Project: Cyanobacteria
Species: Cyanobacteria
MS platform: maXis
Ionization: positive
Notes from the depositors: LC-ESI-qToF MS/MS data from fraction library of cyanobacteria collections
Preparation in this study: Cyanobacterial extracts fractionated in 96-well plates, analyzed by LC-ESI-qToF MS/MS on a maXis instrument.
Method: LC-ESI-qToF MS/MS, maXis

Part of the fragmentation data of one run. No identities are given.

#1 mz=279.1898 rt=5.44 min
strong (>30%): 279.192
medium (5-30%): 93.070 125.017 153.089 155.919 181.118 239.095 248.105 257.079
weak (<5%): 191.016

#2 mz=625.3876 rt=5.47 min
strong (>30%): 625.390
medium (5-30%): 123.122 155.068 166.082 196.094 241.148 254.215 264.128 280.159 285.235 291.161 292.171 293.182 295.167 309.174 310.180 318.176 327.181 353.369 354.215 355.181 357.141 358.152 375.196 427.310 433.293 449.251 470.276 476.338 477.340 488.262 579.392 579.894 587.395 622.396 623.397

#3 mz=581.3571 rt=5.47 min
strong (>30%): 309.181 310.184
medium (5-30%): 131.093 152.887 165.030 170.084 175.131 185.074 190.815 199.012 200.004 207.126 244.164 253.213 283.745 301.170 310.280 311.132 311.188 313.176 341.190 344.199 345.038 357.162 359.203 372.931 429.238 448.218 448.795 449.251 483.423 508.235 543.813 550.330 578.811 579.347

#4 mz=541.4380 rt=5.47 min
strong (>30%): 225.222 235.206 253.216
medium (5-30%): 95.087 105.069 109.099 125.136 136.124 137.135 147.124 155.143 177.164 179.173 207.210 208.213 217.192 226.221 234.927 236.205 236.237 254.219 267.148 271.225 377.225 398.213 405.695 407.750 410.254 481.486 482.474 489.485 498.489 507.500 510.002 538.344 539.339

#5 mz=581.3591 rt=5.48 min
strong (>30%): 581.365
medium (5-30%): 309.183
weak (<5%): 145.104 171.072 177.112 179.126 186.089 243.121 278.137 293.206 294.217 297.118 307.156 310.188 311.144 311.188 312.139 315.186 331.190 335.150 336.142 349.184 381.777 388.291 442.062 456.094 459.112 486.201 509.270 534.174 550.218 562.409 567.570 577.427 578.302 579.373

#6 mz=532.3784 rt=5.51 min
strong (>30%): 515.353 516.360 532.383
medium (5-30%): 114.029 121.061 133.085 145.096 149.095 159.124 165.096 166.090 177.124 178.117 210.803 211.126 217.167 233.189 234.192 263.178 277.223 321.237 359.200 362.891 369.747 403.232 404.232 428.315 431.968 455.499 470.086 471.348 473.042 510.003 516.454 517.360 529.359

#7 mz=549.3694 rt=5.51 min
strong (>30%): 549.375
medium (5-30%): 174.095 277.102 282.191 355.032 381.228 403.229 429.123 459.306 487.378 488.366 509.483 519.832 520.000 526.992 528.989 531.378 538.017
weak (<5%): 115.963 187.146 238.955 266.924 275.191 276.205 276.900 321.936 335.143 336.229 364.215 439.338 454.972 475.383 482.181 491.001 502.365 529.506

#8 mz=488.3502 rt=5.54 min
strong (>30%): 359.204 471.329 488.357
medium (5-30%): 119.048 121.068 133.086 141.071 143.030 159.036 159.144 163.108 165.094 175.149 177.125 197.088 207.137 211.141 233.191 255.136 269.197 272.178 277.213 286.140 286.248 308.892 321.251 353.223 376.865 407.173 424.800 428.294 445.185 447.236 472.331 486.250 486.339

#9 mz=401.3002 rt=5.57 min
strong (>30%): 127.041 271.156 383.277
medium (5-30%): 121.067 122.103 151.144 161.123 165.093 170.947 199.147 209.119 223.055 227.128 239.237 246.124 263.178 269.878 271.194 272.160 273.166 273.921 277.218 285.114 293.144 305.245 319.281 323.166 359.192 361.307 367.268 369.200 382.158 384.284 386.884 395.782 399.304

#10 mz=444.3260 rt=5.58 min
strong (>30%): 315.180 427.304 428.305
medium (5-30%): 121.063 122.068 133.086 158.933 167.069 173.075 177.109 178.019 209.124 211.130 233.195 243.133 277.215 277.835 278.215 287.026 316.192 317.176 322.200 332.296 354.298 365.139 410.185 429.328 441.267 441.359 444.332
weak (<5%): 165.088 166.095 178.136 210.127 292.913 393.264

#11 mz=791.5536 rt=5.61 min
strong (>30%): 791.562
medium (5-30%): 789.549
weak (<5%): 143.075 149.062 217.196 226.945 264.128 341.171 360.668 361.205 427.154 439.275 522.176 527.461 557.887 584.884 593.644 609.828 614.333 620.828 623.096 640.929 657.373 697.196 702.377 704.097 705.757 711.436 729.417 734.010 745.709 748.919 751.558 774.560 787.527 788.554

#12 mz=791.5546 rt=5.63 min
strong (>30%): 791.562
medium (5-30%): 439.260 789.548
weak (<5%): 285.244 286.246 291.206 312.862 348.908 359.211 380.215 390.462 404.869 428.249 437.256 451.328 469.284 511.160 566.708 573.408 594.318 615.422 617.292 619.767 623.548 653.786 654.804 656.720 676.394 713.779 744.264 757.495 773.551 777.576 781.377 788.552 789.812
